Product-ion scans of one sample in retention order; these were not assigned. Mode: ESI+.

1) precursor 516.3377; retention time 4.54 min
mz,intensity
174.1260,22
175.1112,36
202.1265,78
220.1337,43
230.1154,24
248.1293,122
249.1334,21
251.0503,54
257.2489,25
266.1421,107
307.1114,60
344.1841,109
345.1860,38
363.1705,73
400.2439,24
404.2066,137
405.2071,37
419.2417,25
456.3104,189
457.3094,57
513.3660,50
516.3301,999

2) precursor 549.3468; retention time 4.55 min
mz,intensity
225.0732,124
234.1577,90
276.1596,193
304.1533,283
313.2075,90
322.1541,176
325.0944,144
331.2191,149
377.1926,586
378.2219,519
379.2216,346
419.1979,201
434.2550,374
435.2477,111
437.2147,697
438.2153,219
489.3167,999
490.3164,449
491.3345,149
545.3658,124
546.3726,591
547.3846,492

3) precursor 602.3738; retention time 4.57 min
mz,intensity
223.1461,245
274.1414,316
292.1569,153
301.1896,280
307.1949,213
325.2105,583
326.2102,269
361.2148,263
387.2571,392
389.2070,314
390.1930,187
409.2674,678
410.2662,153
431.2512,243
491.2698,452
521.3865,460
542.3416,215
543.3726,999
544.3762,298
559.2548,149
567.2748,187
583.4207,213

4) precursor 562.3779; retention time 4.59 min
mz,intensity
334.1256,30
340.1274,32
419.2608,49
439.7399,33
447.2492,88
449.2165,45
450.2401,30
451.2395,35
501.3302,33
502.3330,49
519.2628,999
520.2595,363
521.2647,103
558.3783,95
559.3846,443
560.3953,157

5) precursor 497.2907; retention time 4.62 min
mz,intensity
235.0394,9
253.0575,12
385.1441,11
399.2363,8
409.3012,11
437.2574,16
441.2169,227
442.2188,57
443.2312,13
459.2311,10
461.4922,11
495.0397,11
495.3449,18
497.2844,999

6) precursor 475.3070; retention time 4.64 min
mz,intensity
251.0488,941
252.0537,81
306.1318,32
307.1115,980
308.1162,116
309.1170,34
362.1891,108
363.1711,999
364.1742,228
419.2382,95
472.3719,63

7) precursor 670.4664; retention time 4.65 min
mz,intensity
327.2216,430
337.1975,999
417.3024,354
422.3073,392
452.3136,481
487.2202,493
519.2724,974
520.2618,379
521.2681,481
653.3022,481
653.8108,506
667.4324,341
667.9390,443
668.0705,405

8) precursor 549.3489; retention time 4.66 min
mz,intensity
276.1632,186
277.1647,75
304.1505,153
322.1656,999
323.1709,151
332.2226,59
360.2248,134
377.2040,132
378.2279,304
379.2436,117
388.2801,140
389.2629,59
416.2357,59
417.2384,65
434.2541,186
435.2522,101
489.3101,86
490.3437,155
501.3920,82
546.3763,555
547.3688,400
549.3528,216

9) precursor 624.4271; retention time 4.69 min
mz,intensity
150.1293,999
151.1330,475
233.1282,281
239.0897,262
251.1346,204
279.0830,189
298.1643,272
309.1210,170
322.1653,184
369.2251,194
379.2584,184
381.2923,194
385.2654,204
404.2681,233
421.2541,485
422.2661,223
465.2767,170
511.2499,320
562.3305,209
608.3564,184
621.3573,587
622.3768,184

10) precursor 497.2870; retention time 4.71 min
mz,intensity
128.1380,107
235.0521,90
313.2811,232
325.1900,263
355.1866,159
358.2147,104
381.2868,124
385.1633,121
438.2457,166
441.2159,999
442.2316,149
455.2909,114
459.2745,93
494.4404,156
495.3354,522

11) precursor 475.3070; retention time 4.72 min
mz,intensity
251.0494,795
252.0514,90
253.0597,35
307.1107,841
308.1122,240
309.1145,31
363.1709,999
364.1718,306
365.1880,62
419.2374,99
420.2406,36
472.3207,38
473.3617,64

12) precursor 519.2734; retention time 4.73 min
mz,intensity
202.1262,108
251.0527,168
307.1078,422
308.1187,271
363.1738,424
364.1854,178
419.2451,88
425.1999,120
456.3368,123
477.3216,73
479.3303,80
481.2489,999
482.2592,156
499.2604,83
515.3968,103
516.3248,163
517.3237,80
517.4276,148

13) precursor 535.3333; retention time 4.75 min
mz,intensity
183.0653,87
213.0805,158
249.1133,65
284.8665,63
285.1297,81
363.1768,183
385.1415,86
401.1161,66
419.2480,71
421.2484,118
423.1995,82
425.2181,168
441.2103,158
465.3132,76
475.3097,184
477.3189,284
479.2719,78
481.2702,84
496.2946,84
497.2801,695
532.3843,94
535.3276,999

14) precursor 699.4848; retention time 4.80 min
mz,intensity
185.1408,7
337.1094,7
519.2587,7
563.3775,7
597.6041,6
603.9005,7
655.1817,6
659.2559,7
695.9672,6
696.4220,7
697.4597,17
699.4778,999

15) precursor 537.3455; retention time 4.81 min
mz,intensity
147.1218,67
154.0598,48
213.0784,116
229.0653,55
236.1304,53
307.1188,53
364.1895,49
365.2031,77
421.2540,193
423.2030,187
424.1991,77
425.2161,100
441.2104,107
475.2984,131
477.3167,399
478.3255,118
495.2743,66
496.4096,60
497.2782,621
498.2827,152
535.3308,516
537.3403,999

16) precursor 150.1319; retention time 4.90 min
mz,intensity
120.0833,14
134.0960,66
135.1049,370
136.1087,49
150.1292,999

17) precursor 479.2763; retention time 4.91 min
mz,intensity
247.1699,784
307.1013,542
308.1013,399
364.1880,999
439.3067,585
440.3237,599
476.4542,357
477.3571,371

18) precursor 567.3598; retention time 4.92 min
mz,intensity
132.9888,241
161.0519,213
266.1196,140
277.1779,999
327.1623,825
328.1678,185
329.1654,247
376.1685,157
398.3127,157
456.2544,191
458.2540,297
564.3903,365
565.4183,556

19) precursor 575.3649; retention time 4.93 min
mz,intensity
251.0965,74
351.1066,54
403.2056,115
461.2965,85
462.2955,42
463.2321,130
464.2444,45
515.3354,77
572.3798,38
573.4301,999
575.3571,541

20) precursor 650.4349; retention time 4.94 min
mz,intensity
154.0909,115
284.1504,525
285.1664,110
304.1624,94
344.1718,152
374.2592,83
396.2769,523
397.2776,202
398.2850,83
414.2875,90
419.2600,108
456.2982,100
457.2953,125
478.2686,260
508.3893,137
538.3187,90
568.4139,329
569.4132,245
590.3936,999
591.4111,375
648.4330,87
650.4255,312

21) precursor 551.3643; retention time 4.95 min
mz,intensity
161.0620,46
207.0658,54
225.0784,150
377.1966,84
433.2576,64
437.2134,139
438.2140,38
439.2279,31
489.3159,276
490.3174,121
491.3264,36
549.3387,999

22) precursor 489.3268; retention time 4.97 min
mz,intensity
240.9228,61
377.1944,178
378.1978,78
431.3457,61
460.3774,177
468.4571,43
485.3835,109
486.3810,842
487.3846,429
489.3217,999

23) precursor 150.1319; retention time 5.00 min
mz,intensity
134.0983,73
135.1051,473
136.1064,29
150.1297,999

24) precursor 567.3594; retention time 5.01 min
mz,intensity
258.1343,453
259.1329,68
275.1205,155
277.1777,248
280.1207,98
327.1685,71
370.2564,478
371.2635,248
372.2640,68
392.2405,393
393.2451,157
452.2538,141
453.2604,71
482.3787,649
483.3778,187
504.3638,906
505.3644,589
525.3099,635
526.3181,157
564.3809,999
565.3964,294
567.3527,600

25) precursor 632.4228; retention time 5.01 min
mz,intensity
161.0942,117
223.0983,135
244.1347,131
251.0949,330
262.1468,152
266.1379,212
280.1573,117
290.1402,135
293.1728,898
294.1790,160
308.1479,434
417.2719,140
460.2624,428
461.2728,264
516.3323,149
520.2866,249
572.3870,999
573.3900,358
574.4036,123
575.3498,228
629.4235,117
630.3962,346

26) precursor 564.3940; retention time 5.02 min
mz,intensity
120.9959,71
258.1375,374
259.1378,58
277.1750,170
280.1142,72
348.2526,60
363.1646,135
370.2597,514
371.2655,111
391.2113,78
392.2399,414
393.2347,72
451.2252,173
452.2622,141
482.3772,813
483.3819,287
493.9397,56
504.3622,999
505.3620,260
506.3704,67
525.3179,178
561.3600,58

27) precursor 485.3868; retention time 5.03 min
mz,intensity
383.2123,71
446.2792,36
460.3694,62
483.3524,91
485.3815,999

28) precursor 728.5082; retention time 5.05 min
mz,intensity
293.1035,394
309.1040,383
346.1609,343
391.2811,383
497.6807,373
523.7733,383
566.2360,383
574.6704,555
633.9956,444
649.4865,999
650.4694,434
671.4557,949
672.4439,606
677.4742,475
681.9114,394
685.4355,838
686.4320,404
687.9003,404
690.4139,333
713.6323,383
725.4634,504
726.4813,495

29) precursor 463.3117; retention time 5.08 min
mz,intensity
295.1106,55
351.1794,999
352.1831,216
353.1916,151
407.2361,153
460.3311,115

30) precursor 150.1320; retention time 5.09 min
mz,intensity
134.0977,84
135.1055,512
136.1102,59
150.1292,999

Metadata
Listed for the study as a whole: unidentified soil organisms, unidentified plant colonizing microorganisms
Mass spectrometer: micrOTOF-Q II
Preparation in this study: Swabs soaked in ethyl acetate used to sample plant surfaces and soil; extracts analysed by LC-MS on a micrOTOF-Q II.
Extract: ethyl acetate
Material: leaf swab
Project: Tomato Plant 3D Swabs with controls
Accession: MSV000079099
